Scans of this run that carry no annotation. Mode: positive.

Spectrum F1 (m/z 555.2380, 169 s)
{"productMz": [437.235, 495.241, 496.244, 553.246, 555.239],
 "rel_int": [76, 163, 43, 1000, 196]}

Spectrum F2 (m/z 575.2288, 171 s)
{"productMz": [87.044, 113.058, 207.117, 247.097, 283.178, 425.128, 457.074, 488.700, 492.024, 505.738, 517.226, 555.214, 571.318, 572.322, 572.762, 573.198, 573.323, 575.225],
 "rel_int": [59, 28, 27, 28, 27, 33, 26, 28, 28, 31, 71, 46, 90, 1000, 28, 56, 234, 532]}

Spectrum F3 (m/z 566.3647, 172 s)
{"productMz": [87.044, 89.059, 90.062, 131.069, 133.085, 134.088, 175.096, 177.112, 178.115, 221.138, 265.163, 293.145, 547.332, 548.336, 549.339, 564.358, 566.364],
 "rel_int": [45, 435, 27, 27, 445, 39, 24, 157, 21, 57, 25, 29, 722, 167, 48, 1000, 55]}

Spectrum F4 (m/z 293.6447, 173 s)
{"productMz": [89.061, 145.017, 161.065, 163.028, 174.073, 183.077, 189.044, 196.087, 205.091, 207.053, 218.098, 227.104, 233.070, 240.114, 249.117, 251.080, 271.131, 277.097],
 "rel_int": [159, 246, 175, 272, 358, 203, 260, 168, 232, 566, 277, 120, 434, 92, 224, 302, 1000, 449]}

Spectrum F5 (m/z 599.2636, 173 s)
{"productMz": [202.995, 207.052, 218.097, 233.064, 251.080, 251.109, 293.141, 305.160, 348.080, 355.156, 399.223, 491.140, 496.190, 512.195, 522.748, 543.263, 597.258, 599.263],
 "rel_int": [21, 57, 23, 30, 35, 26, 24, 21, 32, 20, 19, 26, 19, 21, 23, 21, 26, 1000]}

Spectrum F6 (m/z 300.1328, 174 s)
{"productMz": [126.044, 139.050, 146.044, 152.057, 159.046, 161.064, 174.074, 181.061, 196.084, 203.073, 204.074, 207.051, 221.038, 233.066, 240.113, 249.121, 251.084, 300.134],
 "rel_int": [69, 67, 83, 81, 73, 72, 73, 144, 151, 87, 115, 100, 69, 71, 103, 266, 111, 1000]}

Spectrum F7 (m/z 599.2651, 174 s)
{"productMz": [481.261, 539.266, 540.272, 597.273, 599.268],
 "rel_int": [54, 170, 38, 1000, 191]}

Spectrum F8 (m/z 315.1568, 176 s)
{"productMz": [89.060, 145.018, 163.028, 166.091, 181.038, 183.080, 189.045, 196.084, 205.091, 207.053, 218.098, 233.069, 240.111, 251.080, 271.134, 277.096, 293.144, 315.156],
 "rel_int": [35, 28, 51, 25, 25, 23, 40, 40, 29, 89, 25, 93, 40, 63, 43, 111, 162, 1000]}

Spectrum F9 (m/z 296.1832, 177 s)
{"productMz": [80.055, 87.043, 89.059, 90.063, 102.067, 107.071, 111.072, 124.081, 133.085, 134.086, 142.094, 146.094, 155.098, 156.101, 168.107, 177.111, 178.117, 283.169],
 "rel_int": [185, 39, 1000, 41, 190, 23, 58, 214, 677, 39, 56, 115, 154, 25, 31, 390, 22, 31]}

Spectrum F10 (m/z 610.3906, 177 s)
{"productMz": [87.044, 89.059, 131.070, 133.086, 177.111, 221.138, 591.359, 592.361, 593.364, 608.385, 610.394],
 "rel_int": [30, 290, 22, 312, 102, 39, 473, 114, 26, 1000, 53]}

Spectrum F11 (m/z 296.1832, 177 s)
{"productMz": [80.054, 89.059, 102.067, 111.073, 124.081, 125.090, 129.071, 133.085, 134.091, 142.090, 146.091, 154.082, 155.100, 164.101, 168.108, 177.111, 179.123, 188.103],
 "rel_int": [287, 1000, 105, 61, 162, 39, 40, 563, 39, 64, 45, 33, 151, 66, 56, 300, 36, 33]}

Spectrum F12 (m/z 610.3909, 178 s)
{"productMz": [87.045, 89.059, 133.085, 134.090, 177.112, 221.139, 591.357, 592.363, 593.364, 608.385, 610.390],
 "rel_int": [33, 314, 347, 30, 138, 38, 478, 135, 37, 1000, 60]}

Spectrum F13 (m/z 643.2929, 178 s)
{"productMz": [155.072, 228.085, 233.972, 248.033, 328.019, 330.856, 393.974, 409.177, 474.263, 575.437, 583.295, 584.295, 614.191, 633.220, 640.339, 641.226, 641.296, 643.292],
 "rel_int": [34, 33, 29, 30, 29, 30, 31, 45, 31, 31, 65, 34, 32, 32, 35, 30, 199, 1000]}

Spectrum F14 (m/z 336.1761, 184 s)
{"productMz": [121.083, 126.087, 133.067, 133.084, 146.104, 151.070, 166.090, 176.028, 177.111, 182.087, 188.101, 189.108, 232.059, 235.077, 235.129, 260.199, 262.132, 265.171],
 "rel_int": [368, 382, 513, 1000, 447, 395, 750, 382, 895, 382, 710, 408, 434, 368, 395, 408, 421, 408]}

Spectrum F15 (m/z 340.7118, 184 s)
{"productMz": [80.053, 87.044, 89.059, 90.065, 102.066, 107.072, 111.072, 124.080, 131.071, 133.086, 134.088, 146.094, 155.099, 164.104, 168.107, 177.112, 199.125, 221.138],
 "rel_int": [142, 49, 1000, 53, 225, 26, 45, 201, 28, 895, 57, 101, 197, 49, 42, 369, 80, 69]}

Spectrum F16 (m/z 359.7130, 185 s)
{"productMz": [89.059, 133.085, 144.077, 161.064, 166.089, 177.113, 188.104, 189.045, 207.055, 218.099, 232.130, 233.070, 251.079, 277.094, 337.169, 337.669, 351.201, 351.705],
 "rel_int": [1000, 866, 465, 201, 708, 359, 441, 169, 226, 194, 236, 191, 195, 173, 234, 149, 502, 165]}

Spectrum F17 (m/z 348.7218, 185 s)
{"productMz": [87.042, 89.059, 102.069, 124.081, 131.070, 133.085, 144.077, 146.094, 155.099, 166.091, 168.107, 177.111, 188.103, 199.126, 221.137, 265.167, 340.209, 347.170],
 "rel_int": [93, 1000, 64, 92, 46, 808, 105, 54, 239, 156, 44, 338, 162, 139, 178, 57, 78, 56]}

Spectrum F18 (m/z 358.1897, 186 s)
{"productMz": [89.059, 103.038, 133.085, 144.077, 147.066, 166.090, 175.097, 177.112, 188.105, 189.045, 191.093, 210.115, 221.135, 233.067, 251.081, 277.095, 337.162, 351.203],
 "rel_int": [1000, 183, 587, 226, 93, 489, 100, 529, 136, 102, 100, 313, 86, 194, 125, 137, 132, 254]}

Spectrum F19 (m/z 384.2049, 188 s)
{"productMz": [89.060, 133.084, 144.077, 166.088, 177.111, 188.103, 207.057, 210.114, 221.138, 232.126, 331.176, 373.213, 373.711, 374.218, 381.696, 382.197, 382.700, 384.205],
 "rel_int": [77, 52, 35, 21, 31, 33, 9, 16, 9, 14, 8, 24, 18, 9, 45, 19, 11, 1000]}

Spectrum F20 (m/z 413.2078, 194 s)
{"productMz": [89.060, 102.069, 103.038, 124.080, 131.069, 133.086, 155.101, 166.094, 177.112, 178.116, 199.126, 217.106, 221.137, 232.129, 243.151, 265.160, 410.701, 413.209],
 "rel_int": [475, 85, 56, 56, 47, 656, 162, 88, 338, 73, 115, 58, 150, 49, 53, 64, 86, 1000]}

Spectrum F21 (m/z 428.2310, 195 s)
{"productMz": [89.059, 133.085, 144.077, 166.069, 177.110, 188.103, 210.114, 232.130, 243.148, 254.138, 276.158, 283.194, 417.238, 417.741, 418.237, 425.724, 426.231, 428.231],
 "rel_int": [114, 106, 46, 18, 52, 71, 38, 24, 13, 20, 21, 12, 68, 32, 20, 113, 30, 1000]}

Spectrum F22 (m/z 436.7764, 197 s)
{"productMz": [80.053, 89.060, 102.067, 133.085, 134.089, 144.078, 146.095, 155.098, 166.089, 177.112, 188.099, 199.125, 210.114, 221.138, 232.130, 243.154, 428.262, 435.221],
 "rel_int": [95, 1000, 106, 925, 81, 101, 62, 89, 232, 558, 94, 159, 148, 198, 67, 112, 91, 341]}

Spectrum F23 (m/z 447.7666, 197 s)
{"productMz": [89.059, 133.085, 144.077, 166.089, 177.113, 188.104, 210.118, 232.128, 251.085, 254.144, 276.159, 277.094, 298.169, 425.227, 428.265, 436.775, 439.252, 439.755],
 "rel_int": [1000, 594, 276, 324, 323, 279, 231, 123, 76, 181, 81, 85, 82, 79, 86, 104, 638, 192]}

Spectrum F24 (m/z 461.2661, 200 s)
{"productMz": [87.043, 89.059, 133.085, 134.088, 144.077, 155.100, 166.089, 175.095, 177.112, 178.117, 188.102, 199.125, 210.116, 221.138, 232.128, 243.152, 265.167, 461.265],
 "rel_int": [123, 1000, 873, 98, 355, 112, 362, 77, 595, 84, 373, 108, 181, 128, 156, 132, 70, 76]}

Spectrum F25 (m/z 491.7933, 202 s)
{"productMz": [87.046, 89.059, 133.086, 144.077, 166.089, 177.111, 188.103, 210.117, 232.127, 251.078, 254.140, 276.161, 472.798, 480.805, 481.297, 483.284, 483.784, 484.283],
 "rel_int": [149, 1000, 718, 152, 335, 606, 498, 395, 122, 143, 177, 191, 179, 183, 151, 608, 424, 154]}

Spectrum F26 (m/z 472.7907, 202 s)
{"productMz": [80.055, 87.042, 89.059, 90.063, 102.068, 124.080, 131.071, 133.086, 134.089, 146.093, 155.100, 175.097, 177.113, 178.115, 179.127, 199.126, 221.139, 243.150],
 "rel_int": [165, 90, 1000, 39, 166, 148, 58, 1000, 70, 53, 260, 48, 601, 45, 39, 215, 300, 68]}

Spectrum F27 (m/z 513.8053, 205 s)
{"productMz": [89.059, 131.072, 133.085, 144.078, 166.089, 177.112, 188.105, 210.114, 221.139, 232.130, 243.149, 254.142, 276.159, 461.260, 494.305, 505.293, 505.789, 506.300],
 "rel_int": [1000, 166, 976, 442, 300, 369, 549, 257, 409, 379, 169, 302, 187, 134, 225, 662, 379, 160]}

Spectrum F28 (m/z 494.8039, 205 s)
{"productMz": [80.055, 87.046, 89.059, 90.063, 102.067, 124.081, 133.086, 134.087, 146.094, 155.099, 164.102, 166.090, 177.112, 199.126, 221.139, 243.152, 265.164, 309.188],
 "rel_int": [43, 78, 1000, 39, 146, 173, 917, 65, 50, 244, 46, 40, 635, 223, 233, 78, 46, 49]}

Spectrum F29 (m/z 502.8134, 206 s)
{"productMz": [80.055, 87.046, 89.059, 103.037, 103.071, 131.068, 133.086, 144.075, 146.093, 155.099, 166.089, 177.112, 188.105, 199.124, 221.135, 232.128, 243.152, 501.258],
 "rel_int": [111, 108, 1000, 277, 108, 115, 645, 235, 125, 161, 181, 451, 267, 323, 256, 212, 113, 103]}

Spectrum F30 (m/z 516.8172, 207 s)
{"productMz": [80.054, 87.040, 89.059, 102.068, 111.072, 124.079, 131.068, 133.085, 134.088, 146.094, 155.098, 175.097, 177.112, 199.124, 219.125, 221.138, 243.152, 265.166],
 "rel_int": [89, 68, 671, 127, 60, 104, 66, 1000, 72, 64, 212, 47, 562, 227, 47, 213, 66, 68]}

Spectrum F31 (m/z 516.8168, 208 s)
{"productMz": [80.052, 87.041, 89.059, 102.067, 117.089, 124.079, 131.069, 133.085, 134.090, 155.099, 164.103, 177.112, 178.116, 199.127, 221.139, 243.157, 265.161, 513.800],
 "rel_int": [77, 60, 1000, 204, 63, 142, 125, 989, 161, 259, 188, 830, 60, 211, 161, 90, 78, 77]}

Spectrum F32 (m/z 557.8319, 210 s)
{"productMz": [89.060, 133.086, 166.089, 177.112, 188.103, 210.115, 221.137, 232.132, 240.114, 254.139, 265.166, 276.150, 320.183, 505.292, 549.321, 549.820, 550.323, 557.828],
 "rel_int": [733, 1000, 290, 420, 260, 196, 136, 219, 92, 200, 125, 111, 100, 98, 851, 457, 121, 806]}

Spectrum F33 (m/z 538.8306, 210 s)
{"productMz": [80.054, 87.043, 89.059, 102.067, 124.078, 133.086, 134.086, 146.093, 155.099, 168.105, 177.112, 178.114, 199.124, 221.140, 243.152, 265.170, 397.247, 527.810],
 "rel_int": [90, 68, 705, 91, 127, 1000, 63, 101, 282, 50, 474, 71, 158, 382, 60, 74, 46, 44]}

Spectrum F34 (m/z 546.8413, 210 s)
{"productMz": [87.047, 89.059, 133.086, 144.077, 155.100, 166.089, 175.099, 177.111, 188.105, 199.122, 210.116, 221.139, 232.130, 243.151, 254.143, 516.288, 545.286, 546.844],
 "rel_int": [74, 1000, 920, 210, 86, 228, 101, 623, 238, 127, 219, 239, 194, 173, 125, 75, 456, 105]}

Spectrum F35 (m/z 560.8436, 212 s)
{"productMz": [80.055, 87.045, 89.059, 102.067, 124.080, 131.069, 133.085, 146.094, 155.099, 175.092, 177.112, 178.120, 193.050, 199.125, 219.128, 221.138, 243.151, 265.165],
 "rel_int": [62, 96, 699, 183, 161, 99, 1000, 81, 189, 58, 660, 66, 53, 269, 55, 437, 138, 123]}

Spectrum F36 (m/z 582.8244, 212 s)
{"productMz": [89.059, 90.063, 133.086, 144.079, 166.090, 177.111, 188.104, 210.115, 232.127, 254.144, 276.150, 571.337, 571.835, 572.336, 579.834, 580.345, 580.834, 582.824],
 "rel_int": [179, 32, 245, 83, 32, 93, 87, 58, 54, 42, 50, 149, 77, 51, 146, 96, 53, 1000]}

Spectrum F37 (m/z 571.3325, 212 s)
{"productMz": [89.059, 102.067, 133.085, 134.089, 144.076, 166.089, 177.113, 188.104, 199.128, 210.116, 221.138, 232.130, 243.154, 254.143, 276.153, 560.341, 568.306, 571.338],
 "rel_int": [1000, 89, 840, 95, 138, 391, 481, 490, 125, 186, 200, 170, 121, 231, 176, 102, 106, 185]}

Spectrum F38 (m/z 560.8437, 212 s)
{"productMz": [80.054, 87.042, 89.059, 102.067, 117.089, 124.077, 131.070, 133.085, 134.087, 146.095, 155.099, 168.105, 177.111, 178.114, 199.126, 221.138, 243.154, 265.165],
 "rel_int": [173, 157, 662, 79, 54, 118, 42, 1000, 80, 49, 183, 85, 621, 108, 160, 270, 181, 173]}

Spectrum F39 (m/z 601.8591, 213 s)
{"productMz": [89.059, 133.085, 166.092, 177.112, 188.101, 199.126, 210.118, 221.137, 252.168, 265.166, 298.169, 590.866, 591.364, 591.874, 593.338, 593.846, 599.370, 601.858],
 "rel_int": [582, 713, 200, 481, 204, 194, 213, 156, 176, 172, 252, 206, 209, 144, 558, 315, 248, 1000]}

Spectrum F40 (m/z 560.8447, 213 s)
{"productMz": [87.041, 89.059, 102.064, 124.082, 131.076, 133.085, 140.075, 155.101, 173.105, 177.084, 177.113, 221.138, 243.152, 251.057, 309.189, 342.190, 345.027, 513.283],
 "rel_int": [132, 1000, 97, 98, 85, 651, 55, 205, 51, 75, 483, 143, 72, 51, 88, 80, 54, 51]}

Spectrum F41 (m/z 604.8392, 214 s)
{"productMz": [89.059, 133.085, 144.079, 166.091, 177.112, 254.144, 276.153, 359.163, 482.226, 593.346, 593.854, 594.354, 594.850, 601.333, 601.861, 602.354, 602.857, 604.838],
 "rel_int": [122, 151, 64, 78, 71, 79, 34, 38, 36, 105, 60, 60, 44, 49, 221, 105, 83, 1000]}

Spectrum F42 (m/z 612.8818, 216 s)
{"productMz": [87.042, 89.059, 133.085, 144.077, 166.088, 177.113, 188.103, 199.123, 210.119, 221.139, 232.130, 254.137, 276.157, 283.173, 298.169, 609.359, 611.325, 612.881],
 "rel_int": [171, 997, 1000, 195, 177, 604, 132, 133, 125, 267, 171, 148, 148, 119, 95, 102, 974, 119]}

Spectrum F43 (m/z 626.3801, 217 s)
{"productMz": [80.054, 87.043, 89.059, 131.071, 133.085, 155.100, 177.111, 199.126, 221.138, 243.151, 265.164, 541.021, 615.367, 622.025, 623.033, 623.876, 624.036, 624.381],
 "rel_int": [60, 79, 300, 50, 525, 103, 462, 125, 149, 84, 93, 48, 52, 80, 1000, 84, 262, 89]}

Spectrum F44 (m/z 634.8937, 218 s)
{"productMz": [89.059, 90.062, 131.068, 133.086, 134.085, 144.078, 166.090, 177.113, 188.099, 210.119, 221.136, 232.129, 243.158, 254.141, 265.165, 276.155, 633.346, 634.886],
 "rel_int": [1000, 101, 103, 941, 86, 351, 183, 723, 130, 102, 226, 201, 109, 223, 128, 117, 552, 248]}

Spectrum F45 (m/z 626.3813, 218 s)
{"productMz": [87.044, 89.059, 102.067, 124.079, 133.086, 177.111, 199.126, 221.137, 243.152, 265.165, 269.936, 290.927, 541.007, 559.019, 622.035, 623.032, 623.869, 624.035],
 "rel_int": [39, 233, 41, 28, 287, 171, 96, 152, 65, 94, 39, 33, 49, 32, 51, 1000, 83, 240]}

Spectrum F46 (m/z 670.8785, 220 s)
{"productMz": [89.060, 124.081, 133.085, 144.074, 155.098, 166.095, 177.113, 199.125, 221.145, 254.151, 265.167, 659.383, 660.382, 667.896, 668.399, 668.907, 669.365, 670.885],
 "rel_int": [806, 130, 1000, 116, 155, 140, 424, 240, 149, 126, 114, 206, 167, 717, 460, 234, 112, 904]}

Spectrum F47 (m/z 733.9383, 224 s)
{"productMz": [89.059, 133.087, 144.076, 195.100, 199.150, 265.166, 287.172, 379.226, 419.266, 506.719, 662.542, 679.893, 718.262, 723.944, 725.432, 731.404, 731.443, 733.931],
 "rel_int": [1000, 544, 465, 535, 439, 605, 386, 351, 439, 421, 368, 368, 386, 395, 579, 439, 421, 745]}

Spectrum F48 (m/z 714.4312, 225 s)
{"productMz": [80.053, 89.059, 133.084, 149.097, 175.097, 177.114, 193.101, 221.136, 243.157, 300.098, 353.191, 472.064, 498.943, 529.317, 589.691, 598.929, 711.898, 711.923],
 "rel_int": [100, 390, 1000, 106, 151, 193, 115, 160, 109, 112, 103, 145, 115, 112, 130, 115, 112, 157]}

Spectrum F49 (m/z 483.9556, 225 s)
{"productMz": [80.053, 87.043, 89.058, 102.066, 103.037, 111.074, 124.079, 133.085, 144.076, 155.099, 177.112, 178.113, 188.106, 215.128, 221.137, 270.081, 437.230, 481.271],
 "rel_int": [426, 372, 1000, 407, 178, 264, 259, 744, 129, 245, 348, 218, 340, 305, 140, 124, 237, 113]}

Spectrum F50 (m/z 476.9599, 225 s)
{"productMz": [89.058, 102.066, 104.061, 107.069, 133.047, 133.084, 146.093, 155.103, 164.102, 168.106, 175.099, 177.108, 188.108, 199.126, 203.078, 221.138, 474.272, 475.246],
 "rel_int": [413, 183, 150, 120, 168, 1000, 249, 228, 180, 249, 132, 317, 189, 126, 141, 141, 165, 237]}

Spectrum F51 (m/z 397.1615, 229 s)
{"productMz": [88.047, 89.061, 115.959, 133.968, 138.857, 149.133, 195.035, 203.061, 213.156, 237.086, 241.941, 341.156, 346.995, 367.002, 370.872, 395.144, 395.238, 397.165],
 "rel_int": [55, 72, 67, 53, 76, 76, 64, 69, 84, 57, 55, 57, 64, 64, 69, 105, 55, 1000]}

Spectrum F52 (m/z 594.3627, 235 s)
{"productMz": [87.045, 89.059, 98.070, 133.085, 155.100, 166.092, 177.111, 190.118, 195.096, 199.118, 243.139, 276.158, 283.184, 324.085, 472.311, 476.279, 592.302, 592.351],
 "rel_int": [110, 939, 94, 1000, 339, 135, 781, 128, 94, 161, 219, 140, 143, 166, 99, 125, 102, 140]}

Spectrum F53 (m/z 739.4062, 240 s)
{"productMz": [121.064, 133.086, 143.084, 167.968, 168.095, 181.098, 182.111, 211.129, 215.132, 271.177, 564.581, 566.332, 617.388, 618.375, 668.201, 677.550, 736.415, 739.413],
 "rel_int": [79, 122, 81, 81, 154, 141, 95, 76, 130, 95, 84, 87, 81, 81, 117, 81, 87, 1000]}

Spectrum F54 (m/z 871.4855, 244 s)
{"productMz": [83.049, 123.079, 256.136, 263.165, 303.179, 337.105, 363.026, 426.260, 449.936, 466.274, 540.251, 736.137, 752.430, 859.412, 867.524, 868.572, 869.541, 871.488],
 "rel_int": [123, 65, 80, 78, 110, 74, 72, 70, 74, 82, 78, 72, 84, 72, 127, 100, 70, 1000]}

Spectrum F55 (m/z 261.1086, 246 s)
{"productMz": [88.076, 145.101, 176.148, 184.950, 192.078, 199.166, 213.096, 214.214, 215.222, 222.107, 231.111, 233.889, 247.106, 261.111],
 "rel_int": [65, 54, 54, 46, 71, 62, 62, 68, 60, 163, 46, 79, 49, 1000]}

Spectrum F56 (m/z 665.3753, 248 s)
{"productMz": [87.044, 136.073, 243.144, 253.292, 285.849, 291.112, 338.198, 352.712, 402.473, 410.206, 416.204, 461.789, 579.324, 585.248, 632.676, 641.389, 662.042, 665.367],
 "rel_int": [74, 74, 76, 99, 101, 96, 86, 69, 74, 79, 94, 81, 76, 81, 96, 113, 69, 1000]}

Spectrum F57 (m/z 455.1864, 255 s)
{"productMz": [94.071, 117.087, 133.098, 147.082, 147.114, 185.144, 315.015, 323.187, 328.986, 335.148, 399.254, 427.991, 435.169, 436.760, 439.227, 444.287, 453.158, 455.190],
 "rel_int": [103, 89, 83, 89, 103, 89, 93, 106, 119, 86, 83, 99, 162, 93, 113, 126, 96, 1000]}

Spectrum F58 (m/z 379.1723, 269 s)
{"productMz": [81.068, 103.052, 129.091, 169.019, 171.114, 185.955, 209.009, 227.206, 238.144, 250.879, 259.084, 260.746, 283.082, 317.982, 319.161, 348.001, 349.986, 379.171],
 "rel_int": [59, 81, 59, 93, 103, 66, 61, 93, 59, 64, 69, 61, 59, 79, 145, 74, 76, 1000]}

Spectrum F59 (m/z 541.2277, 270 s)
{"productMz": [89.060, 119.084, 183.137, 185.133, 195.033, 201.124, 231.934, 234.226, 275.189, 281.249, 290.062, 301.147, 394.226, 401.199, 481.210, 481.279, 539.211, 541.227],
 "rel_int": [217, 168, 138, 99, 125, 95, 102, 105, 95, 109, 92, 92, 122, 105, 102, 109, 168, 1000]}

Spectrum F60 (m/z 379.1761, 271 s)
{"productMz": [77.003, 86.097, 115.058, 121.060, 131.089, 179.144, 192.939, 193.105, 199.117, 219.956, 227.928, 275.204, 315.984, 319.147, 320.143, 321.163, 343.198, 379.175],
 "rel_int": [97, 77, 103, 84, 123, 148, 81, 94, 81, 71, 145, 71, 84, 129, 123, 103, 100, 1000]}

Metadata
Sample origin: Homo sapiens
Acquired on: maXis
Study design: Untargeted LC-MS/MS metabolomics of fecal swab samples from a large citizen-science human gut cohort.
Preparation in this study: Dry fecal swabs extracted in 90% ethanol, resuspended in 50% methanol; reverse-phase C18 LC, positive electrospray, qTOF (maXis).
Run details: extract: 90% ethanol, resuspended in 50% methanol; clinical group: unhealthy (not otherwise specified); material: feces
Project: AmericanGut3K dataset
